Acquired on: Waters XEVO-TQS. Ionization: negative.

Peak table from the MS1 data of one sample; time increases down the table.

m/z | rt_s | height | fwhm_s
310.992 | 290 | 1.2e6 | 10
228.903 | 290 | 1.2e6 | 24
190.867 | 290 | 1.1e6 | 24
147.898 | 292 | 1.5e6 | 41
61.122 | 294 | 2.3e6 | 12
212.895 | 296 | 1.5e6 | 39
311.440 | 296 | 1.3e6 | 10
316.819 | 296 | 1.1e6 | 14
228.071 | 298 | 2.5e6 | 112
227.815 | 298 | 2.5e6 | 18
268.732 | 298 | 2.2e6 | 18
228.391 | 298 | 1.7e6 | 14
212.831 | 298 | 1.5e6 | 51
229.096 | 298 | 1.4e6 | 20
282.947 | 298 | 1.3e6 | 10
169.351 | 298 | 1.1e6 | 14
235.755 | 298 | 8.0e5 | 22
311.376 | 300 | 2.0e6 | 37
228.327 | 300 | 1.8e6 | 112
228.647 | 300 | 1.5e6 | 22
229.032 | 300 | 1.2e6 | 37
262.969 | 300 | 9.3e5 | 16
95.065 | 302 | 2.8e6 | 55
94.489 | 302 | 1.4e6 | 22
297.034 | 302 | 1.3e6 | 10
296.777 | 302 | 1.3e6 | 43
262.905 | 302 | 1.2e6 | 14
162.627 | 302 | 1.1e6 | 16
147.642 | 302 | 8.2e5 | 20
256.822 | 302 | 8.1e5 | 16
262.713 | 304 | 9.3e5 | 18
60.994 | 306 | 1.7e6 | 33
147.386 | 306 | 1.6e6 | 39
316.883 | 306 | 1.5e6 | 14
148.090 | 306 | 1.3e6 | 18
172.937 | 306 | 1.2e6 | 24
180.749 | 308 | 1.7e6 | 20
206.876 | 308 | 1.6e6 | 14
179.148 | 308 | 9.8e5 | 12
181.133 | 308 | 8.7e5 | 14
123.883 | 310 | 1.3e6 | 16
233.130 | 310 | 1.3e6 | 14
302.988 | 310 | 1.1e6 | 14
147.962 | 310 | 8.6e5 | 14
136.883 | 312 | 1.8e6 | 14
324.759 | 312 | 1.7e6 | 29
310.672 | 312 | 1.4e6 | 27
60.930 | 312 | 1.2e6 | 24
126.765 | 312 | 1.2e6 | 22
96.922 | 312 | 9.0e5 | 18
277.120 | 314 | 1.8e6 | 12
180.813 | 314 | 1.6e6 | 16
224.293 | 314 | 1.5e6 | 18
228.583 | 314 | 1.5e6 | 10
311.120 | 314 | 1.4e6 | 10
180.429 | 314 | 1.2e6 | 18
318.804 | 314 | 1.0e6 | 10
120.105 | 314 | 9.1e5 | 33
147.322 | 316 | 3.1e6 | 10
227.751 | 316 | 2.8e6 | 27
60.738 | 316 | 1.5e6 | 22
324.630 | 316 | 1.5e6 | 18
206.684 | 316 | 1.5e6 | 18
119.977 | 316 | 1.5e6 | 20
364.904 | 316 | 1.4e6 | 14
232.874 | 316 | 1.3e6 | 49
229.160 | 316 | 1.3e6 | 12
297.098 | 318 | 1.6e6 | 18
163.075 | 318 | 1.3e6 | 29
313.553 | 318 | 8.1e5 | 20
338.909 | 320 | 1.1e6 | 16
61.058 | 322 | 2.1e6 | 14
268.860 | 322 | 1.4e6 | 16
233.002 | 322 | 1.3e6 | 33
268.924 | 322 | 1.1e6 | 14
94.553 | 324 | 2.0e6 | 24
206.812 | 324 | 1.8e6 | 16
219.170 | 324 | 1.6e6 | 45
268.796 | 324 | 1.1e6 | 20
256.758 | 324 | 1.1e6 | 22
324.951 | 326 | 2.7e6 | 8
95.193 | 326 | 2.1e6 | 39
325.527 | 326 | 1.7e6 | 24
133.169 | 326 | 1.5e6 | 35
233.066 | 326 | 1.3e6 | 55
178.316 | 326 | 1.2e6 | 20
269.308 | 326 | 1.1e6 | 18
291.207 | 328 | 6.5e6 | 10
291.143 | 328 | 6.1e6 | 8
291.335 | 328 | 5.8e6 | 8
291.079 | 328 | 5.2e6 | 10
291.271 | 328 | 4.7e6 | 14
290.759 | 328 | 4.6e6 | 10
281.154 | 328 | 3.6e6 | 14
291.527 | 328 | 3.4e6 | 10
290.630 | 328 | 2.6e6 | 10
280.706 | 328 | 1.9e6 | 14
62.339 | 328 | 1.6e6 | 63
281.090 | 328 | 1.5e6 | 14
191.059 | 328 | 1.1e6 | 20
290.951 | 330 | 6.2e6 | 10
290.823 | 330 | 5.9e6 | 10
291.015 | 330 | 5.3e6 | 10
61.443 | 330 | 4.8e6 | 22
290.887 | 330 | 4.8e6 | 10
290.695 | 330 | 4.4e6 | 14
291.399 | 330 | 4.2e6 | 10
291.463 | 330 | 3.2e6 | 10
281.026 | 330 | 1.6e6 | 16
281.346 | 330 | 1.5e6 | 18
269.180 | 330 | 1.2e6 | 22
247.601 | 330 | 1.1e6 | 24
60.802 | 330 | 9.7e5 | 24
120.169 | 332 | 2.7e6 | 14
227.175 | 332 | 2.4e6 | 41
127.021 | 332 | 1.8e6 | 51
213.215 | 332 | 1.6e6 | 37
190.867 | 332 | 1.5e6 | 20
313.361 | 332 | 1.3e6 | 20
269.116 | 332 | 1.1e6 | 33
146.489 | 334 | 4.8e6 | 61
270.077 | 334 | 1.8e6 | 14
270.397 | 334 | 1.7e6 | 10
226.278 | 334 | 1.2e6 | 33
292.936 | 334 | 1.0e6 | 20
316.627 | 336 | 2.5e6 | 59
127.085 | 336 | 2.4e6 | 47
311.184 | 336 | 2.1e6 | 24
123.755 | 336 | 1.7e6 | 14
319.060 | 336 | 1.4e6 | 37
227.879 | 339 | 2.9e6 | 31
305.422 | 339 | 1.9e6 | 14
324.695 | 339 | 1.8e6 | 65
163.075 | 339 | 1.8e6 | 24
232.938 | 339 | 1.7e6 | 51
228.903 | 339 | 1.6e6 | 49
95.257 | 339 | 1.3e6 | 18
228.583 | 339 | 9.8e5 | 16
305.037 | 341 | 2.0e6 | 12
304.973 | 341 | 1.8e6 | 8
268.860 | 341 | 1.6e6 | 12
295.817 | 341 | 1.5e6 | 12
294.729 | 343 | 7.7e6 | 10
294.664 | 343 | 6.9e6 | 12
295.497 | 343 | 6.4e6 | 12
294.600 | 343 | 5.3e6 | 12
295.561 | 343 | 4.4e6 | 10
296.073 | 343 | 4.2e6 | 14
296.201 | 343 | 2.6e6 | 6
296.329 | 343 | 2.4e6 | 14
296.265 | 343 | 2.3e6 | 10
95.129 | 343 | 2.2e6 | 49
295.625 | 343 | 2.1e6 | 16
296.457 | 343 | 2.0e6 | 18
295.753 | 343 | 2.0e6 | 12
305.294 | 343 | 1.9e6 | 8
158.080 | 343 | 1.8e6 | 14
313.041 | 343 | 1.4e6 | 24
304.845 | 343 | 1.3e6 | 8
94.489 | 343 | 1.1e6 | 12
313.681 | 343 | 1.1e6 | 24
190.611 | 343 | 1.0e6 | 33
296.393 | 345 | 3.6e6 | 10
316.819 | 345 | 2.9e6 | 33
295.689 | 345 | 2.6e6 | 14
313.105 | 345 | 2.0e6 | 12
317.075 | 345 | 1.8e6 | 37
136.883 | 345 | 1.7e6 | 12
61.058 | 345 | 1.5e6 | 14
318.932 | 345 | 1.4e6 | 14
269.244 | 345 | 1.4e6 | 43
135.218 | 345 | 1.1e6 | 12
316.755 | 347 | 2.9e6 | 29
135.474 | 347 | 2.5e6 | 55
318.676 | 347 | 1.7e6 | 16
126.893 | 347 | 1.7e6 | 47
226.342 | 347 | 1.6e6 | 29
318.740 | 347 | 1.4e6 | 20
191.123 | 347 | 9.7e5 | 20
147.386 | 347 | 9.5e5 | 8
62.147 | 349 | 9.1e6 | 86
283.139 | 351 | 5.0e6 | 10
135.923 | 351 | 4.5e6 | 27
136.179 | 351 | 3.9e6 | 67
119.977 | 351 | 2.3e6 | 31
176.843 | 351 | 1.8e6 | 20
258.743 | 351 | 1.4e6 | 29
282.947 | 353 | 7.0e6 | 12
283.075 | 353 | 5.7e6 | 14
283.203 | 353 | 5.2e6 | 10
282.883 | 353 | 5.0e6 | 10
283.267 | 353 | 5.0e6 | 8
283.011 | 353 | 5.0e6 | 10
135.795 | 353 | 4.6e6 | 49
282.819 | 353 | 4.4e6 | 10
282.755 | 353 | 4.4e6 | 8
283.331 | 353 | 3.7e6 | 8
283.459 | 353 | 3.7e6 | 8
135.667 | 353 | 3.6e6 | 33
126.637 | 353 | 2.0e6 | 71
136.435 | 353 | 1.8e6 | 51
62.339 | 353 | 1.8e6 | 12
318.548 | 353 | 1.4e6 | 20
146.553 | 355 | 6.6e6 | 73
62.275 | 355 | 5.5e6 | 82
135.410 | 355 | 2.2e6 | 16
120.169 | 355 | 2.1e6 | 16
283.523 | 355 | 1.9e6 | 12
213.023 | 355 | 1.9e6 | 20
327.320 | 355 | 1.7e6 | 14
318.804 | 355 | 1.6e6 | 29
309.327 | 357 | 8.8e6 | 12
309.455 | 357 | 5.9e6 | 14
308.623 | 357 | 5.0e6 | 10
135.539 | 357 | 2.9e6 | 43
317.011 | 357 | 2.8e6 | 35
126.957 | 357 | 1.9e6 | 80
119.785 | 357 | 1.9e6 | 12
119.657 | 357 | 1.4e6 | 20
162.819 | 357 | 1.4e6 | 16
309.135 | 359 | 9.6e6 | 14
309.071 | 359 | 9.0e6 | 12
309.007 | 359 | 8.9e6 | 12
61.699 | 359 | 8.8e6 | 77
61.635 | 359 | 8.7e6 | 100
309.199 | 359 | 8.5e6 | 16
61.507 | 359 | 6.2e6 | 98
309.584 | 359 | 3.7e6 | 10
127.021 | 359 | 2.1e6 | 24
310.352 | 359 | 2.0e6 | 14
309.648 | 359 | 2.0e6 | 10
228.455 | 359 | 1.6e6 | 27
310.160 | 359 | 1.5e6 | 12
309.263 | 361 | 9.3e6 | 16
308.943 | 361 | 8.8e6 | 12
309.391 | 361 | 8.5e6 | 14
308.879 | 361 | 8.1e6 | 14
308.815 | 361 | 7.3e6 | 14
308.751 | 361 | 6.2e6 | 16
308.687 | 361 | 5.8e6 | 14
136.051 | 361 | 4.1e6 | 49
310.032 | 361 | 2.5e6 | 8
309.776 | 361 | 2.0e6 | 12
309.968 | 361 | 1.9e6 | 8
310.288 | 361 | 1.7e6 | 10
228.775 | 361 | 1.3e6 | 18
299.659 | 363 | 5.8e6 | 10
300.107 | 363 | 5.1e6 | 8
309.519 | 363 | 4.2e6 | 14
337.116 | 363 | 1.7e6 | 18
212.575 | 363 | 1.5e6 | 18
616.966 | 365 | 8.6e6 | 8
382.000 | 365 | 7.6e6 | 10
617.030 | 365 | 7.5e6 | 8
617.478 | 365 | 7.5e6 | 8
382.064 | 365 | 6.9e6 | 8
382.320 | 365 | 6.4e6 | 10
382.256 | 365 | 6.4e6 | 10
381.808 | 365 | 6.2e6 | 8
299.595 | 365 | 6.1e6 | 6
382.128 | 365 | 5.9e6 | 8
381.936 | 365 | 5.8e6 | 8
382.192 | 365 | 5.4e6 | 8
381.680 | 365 | 4.9e6 | 8
381.872 | 365 | 4.7e6 | 6
365.161 | 365 | 4.2e6 | 12
381.744 | 365 | 4.0e6 | 22
382.448 | 365 | 4.0e6 | 10
382.384 | 365 | 3.7e6 | 8
364.968 | 365 | 3.6e6 | 10
365.224 | 365 | 2.8e6 | 16
381.616 | 365 | 2.7e6 | 10
382.576 | 365 | 2.5e6 | 8
316.435 | 365 | 2.2e6 | 59
213.151 | 365 | 2.0e6 | 37
228.135 | 365 | 1.7e6 | 14
365.353 | 367 | 3.1e6 | 10
365.417 | 367 | 2.6e6 | 10
148.923 | 367 | 2.2e6 | 24
126.765 | 367 | 2.0e6 | 27
135.987 | 369 | 4.3e6 | 33
135.603 | 369 | 3.1e6 | 84
324.438 | 369 | 2.7e6 | 12
316.563 | 369 | 1.9e6 | 55
213.279 | 369 | 1.2e6 | 18
322.774 | 371 | 9.5e6 | 16
323.350 | 371 | 8.9e6 | 16
61.827 | 371 | 8.8e6 | 104
323.478 | 371 | 8.4e6 | 16
323.542 | 371 | 7.2e6 | 16
61.571 | 371 | 6.7e6 | 75
146.681 | 371 | 6.6e6 | 61
396.342 | 371 | 6.6e6 | 16
396.022 | 371 | 5.7e6 | 16
396.150 | 371 | 5.6e6 | 18
396.406 | 371 | 5.3e6 | 16
396.278 | 371 | 4.5e6 | 16
322.646 | 371 | 4.2e6 | 18
323.606 | 371 | 3.5e6 | 14
323.990 | 371 | 2.8e6 | 10
324.246 | 371 | 2.7e6 | 12
323.670 | 371 | 2.4e6 | 12
119.913 | 371 | 2.3e6 | 41
149.051 | 371 | 2.0e6 | 24
126.573 | 371 | 1.9e6 | 59
126.701 | 371 | 1.9e6 | 67
126.829 | 371 | 1.8e6 | 31
322.710 | 373 | 7.4e6 | 16
395.958 | 373 | 6.9e6 | 16
395.765 | 373 | 6.3e6 | 16
395.893 | 373 | 6.2e6 | 12
395.701 | 373 | 5.5e6 | 14
147.258 | 373 | 5.2e6 | 61
316.883 | 373 | 4.9e6 | 20
396.470 | 373 | 3.7e6 | 16
396.534 | 373 | 3.1e6 | 16
395.637 | 373 | 2.8e6 | 20
324.374 | 373 | 2.8e6 | 12
324.054 | 373 | 2.4e6 | 10
146.361 | 373 | 2.4e6 | 31
324.310 | 373 | 2.1e6 | 12
314.322 | 375 | 9.0e6 | 12
314.514 | 375 | 8.7e6 | 10
313.809 | 375 | 7.8e6 | 12
183.054 | 375 | 6.4e6 | 35
379.118 | 375 | 5.6e6 | 10
182.542 | 375 | 5.4e6 | 12
378.926 | 375 | 4.7e6 | 10
378.862 | 375 | 4.7e6 | 12
324.182 | 375 | 2.5e6 | 16
645.647 | 377 | 9.2e6 | 8
645.711 | 377 | 9.0e6 | 10
646.031 | 377 | 8.3e6 | 8
646.287 | 377 | 8.2e6 | 8
314.450 | 377 | 8.1e6 | 10
646.159 | 377 | 7.8e6 | 8
646.479 | 377 | 6.6e6 | 8
182.990 | 377 | 6.4e6 | 12
646.607 | 377 | 6.1e6 | 8
183.118 | 377 | 5.9e6 | 10
644.750 | 377 | 5.8e6 | 12
379.247 | 377 | 5.3e6 | 10
646.543 | 377 | 5.2e6 | 8
647.055 | 377 | 4.6e6 | 10
379.311 | 377 | 4.5e6 | 14
183.311 | 377 | 3.6e6 | 18
379.375 | 377 | 3.1e6 | 12
316.371 | 377 | 3.1e6 | 43
378.798 | 377 | 2.9e6 | 12
350.882 | 377 | 2.6e6 | 12
350.754 | 377 | 2.2e6 | 8
159.617 | 377 | 1.6e6 | 14
396.086 | 379 | 7.0e6 | 16
396.214 | 379 | 6.1e6 | 8
378.990 | 379 | 4.9e6 | 12
395.829 | 379 | 4.8e6 | 20
379.054 | 379 | 4.2e6 | 14
351.330 | 379 | 2.9e6 | 12
351.010 | 379 | 2.6e6 | 10
351.266 | 379 | 2.5e6 | 12
351.074 | 379 | 2.3e6 | 12
212.639 | 379 | 2.3e6 | 47
316.499 | 379 | 2.1e6 | 71
350.946 | 379 | 1.8e6 | 16
659.475 | 381 | 5.9e6 | 6
659.219 | 381 | 5.7e6 | 12
659.411 | 381 | 4.7e6 | 12
659.347 | 381 | 4.7e6 | 12
379.182 | 381 | 4.5e6 | 12
659.091 | 381 | 4.4e6 | 10
659.539 | 381 | 4.1e6 | 6
659.027 | 381 | 4.0e6 | 6
148.987 | 381 | 2.0e6 | 31
246.897 | 381 | 1.7e6 | 12
337.244 | 383 | 8.6e6 | 12
336.988 | 383 | 7.6e6 | 16
62.211 | 383 | 7.5e6 | 96
337.116 | 383 | 6.6e6 | 18
336.860 | 383 | 6.5e6 | 18
336.796 | 383 | 4.4e6 | 20
249.970 | 383 | 2.8e6 | 14
410.235 | 385 | 7.8e6 | 18
409.787 | 385 | 6.7e6 | 20
409.851 | 385 | 6.6e6 | 18
410.363 | 385 | 6.6e6 | 18
337.180 | 385 | 6.4e6 | 20
337.372 | 385 | 6.4e6 | 12
410.107 | 385 | 5.5e6 | 20
410.427 | 385 | 5.3e6 | 14
337.436 | 385 | 5.1e6 | 16
410.491 | 385 | 4.7e6 | 20
337.564 | 385 | 4.0e6 | 12
409.659 | 385 | 3.8e6 | 14
212.767 | 385 | 3.1e6 | 59
337.628 | 385 | 2.7e6 | 12
212.575 | 385 | 2.1e6 | 14
337.308 | 387 | 8.3e6 | 16
410.043 | 387 | 7.6e6 | 18
410.299 | 387 | 7.5e6 | 20
409.915 | 387 | 7.5e6 | 18
